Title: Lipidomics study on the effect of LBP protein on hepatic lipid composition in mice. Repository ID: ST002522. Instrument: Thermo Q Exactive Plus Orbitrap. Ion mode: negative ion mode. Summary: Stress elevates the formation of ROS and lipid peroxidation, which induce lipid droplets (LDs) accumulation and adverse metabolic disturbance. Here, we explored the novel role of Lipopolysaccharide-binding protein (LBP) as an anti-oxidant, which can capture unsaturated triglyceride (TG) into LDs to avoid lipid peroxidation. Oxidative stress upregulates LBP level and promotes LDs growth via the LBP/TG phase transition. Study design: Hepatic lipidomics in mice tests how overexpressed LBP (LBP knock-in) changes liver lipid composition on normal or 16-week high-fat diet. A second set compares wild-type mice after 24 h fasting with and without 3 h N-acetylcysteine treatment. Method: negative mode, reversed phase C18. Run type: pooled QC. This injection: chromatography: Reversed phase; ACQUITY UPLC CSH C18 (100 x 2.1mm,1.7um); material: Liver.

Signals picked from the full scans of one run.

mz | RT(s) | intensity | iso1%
474.1713 | 213 | 4.5e5 | 32
675.3355 | 213 | 4.3e5 | 49
427.1792 | 213 | 2.1e5 | 26
448.1474 | 213 | 1.7e5 | -
553.4589 | 213 | 1.6e5 | 37
458.1770 | 213 | 1.5e5 | 31
722.4615 | 213 | 1.2e5 | -
667.4420 | 213 | 1.1e5 | 51
527.3532 | 213 | 9.8e4 | -
277.1226 | 214 | 4.0e5 | 14
573.3587 | 214 | 2.0e5 | 34
445.1687 | 214 | 1.5e5 | -
784.4380 | 214 | 1.4e5 | -
785.4407 | 214 | 1.2e5 | -
455.1897 | 216 | 8.8e5 | 34
734.4226 | 216 | 5.7e5 | 50
355.2642 | 216 | 4.1e5 | 27
427.1583 | 216 | 4.0e5 | -
325.2747 | 216 | 3.2e5 | 16
496.3045 | 216 | 3.0e5 | 38
718.4275 | 216 | 2.0e5 | 59
491.3207 | 216 | 1.9e5 | 29
391.2254 | 216 | 1.2e5 | -
541.3681 | 217 | 1.0e6 | 30
577.3456 | 217 | 8.7e5 | 42
701.3513 | 217 | 8.5e5 | 51
305.2485 | 217 | 4.8e5 | 18
684.4067 | 217 | 4.5e5 | 55
604.3644 | 217 | 3.3e5 | 32
481.3323 | 217 | 2.8e5 | 35
668.4121 | 217 | 1.9e5 | 58
760.4354 | 217 | 1.2e5 | 71
646.3915 | 217 | 1.1e5 | 45
473.1606 | 217 | 8.6e4 | -
438.3125 | 217 | 8.1e4 | -
760.5192 | 219 | 2.6e5 | 50
694.4276 | 219 | 1.5e5 | 57
492.1822 | 219 | 1.5e5 | 38
503.1266 | 219 | 1.3e5 | 49
672.4065 | 219 | 9.2e4 | 70
398.2700 | 220 | 6.8e5 | 29
367.1581 | 220 | 5.8e5 | 26
710.4213 | 220 | 3.9e5 | 55
403.1793 | 220 | 1.8e5 | 32
412.1560 | 220 | 1.5e5 | 41
421.1691 | 220 | 1.5e5 | -
599.3741 | 220 | 1.1e5 | 43
462.3261 | 220 | 8.7e4 | -
450.1715 | 221 | 6.5e5 | 32
436.3044 | 221 | 1.7e5 | -
655.3620 | 221 | 1.4e5 | 30
447.3117 | 224 | 1.9e5 | 20
434.1762 | 225 | 2.0e5 | 27
499.3644 | 225 | 1.1e5 | -
521.3270 | 225 | 9.9e4 | -
550.2826 | 227 | 4.3e5 | 31
601.2799 | 227 | 3.8e5 | 33
595.2629 | 227 | 1.6e5 | 23
931.6174 | 227 | 1.2e5 | 52
731.2373 | 227 | 8.4e4 | 34
523.2628 | 228 | 1.5e5 | -
953.5982 | 228 | 1.3e5 | 82
663.2506 | 228 | 1.2e5 | 49
549.2660 | 228 | 8.6e4 | -
465.3432 | 230 | 1.8e5 | -
669.2670 | 230 | 1.6e5 | -
354.3012 | 231 | 3.9e5 | 25
603.3610 | 231 | 8.3e4 | -
403.2641 | 233 | 6.1e5 | 32
727.3670 | 233 | 2.1e5 | 65
472.1557 | 233 | 9.0e4 | -
596.3940 | 234 | 6.0e5 | 37
859.5370 | 234 | 1.5e5 | 54
448.1562 | 234 | 1.3e5 | -
394.3325 | 235 | 1.1e6 | 26
739.3671 | 235 | 2.0e5 | 50
393.1738 | 235 | 1.3e5 | 35
327.2537 | 237 | 1.4e5 | 20
1124.3764 | 237 | 8.0e4 | -
403.1790 | 238 | 9.1e4 | 27
689.3519 | 238 | 8.7e4 | 39
407.1811 | 238 | 8.5e4 | -
305.2485 | 239 | 5.0e5 | 20
736.4380 | 239 | 4.0e5 | 62
710.4223 | 239 | 2.6e5 | 53
625.3897 | 239 | 1.6e5 | 33
622.4094 | 239 | 1.3e5 | 37
720.4428 | 241 | 1.5e5 | 57
762.4537 | 242 | 1.0e6 | 57
476.1870 | 242 | 8.7e5 | 35
429.1951 | 242 | 2.7e5 | 28
447.1845 | 242 | 2.4e5 | 31
460.1925 | 242 | 1.8e5 | 39
694.4279 | 242 | 1.0e5 | 55
746.4595 | 244 | 3.0e5 | 61
686.4223 | 245 | 9.6e5 | 55
722.5040 | 245 | 9.4e5 | 48
670.4281 | 245 | 4.2e5 | 50
437.3039 | 245 | 3.6e5 | 29
518.1976 | 245 | 2.5e5 | 51
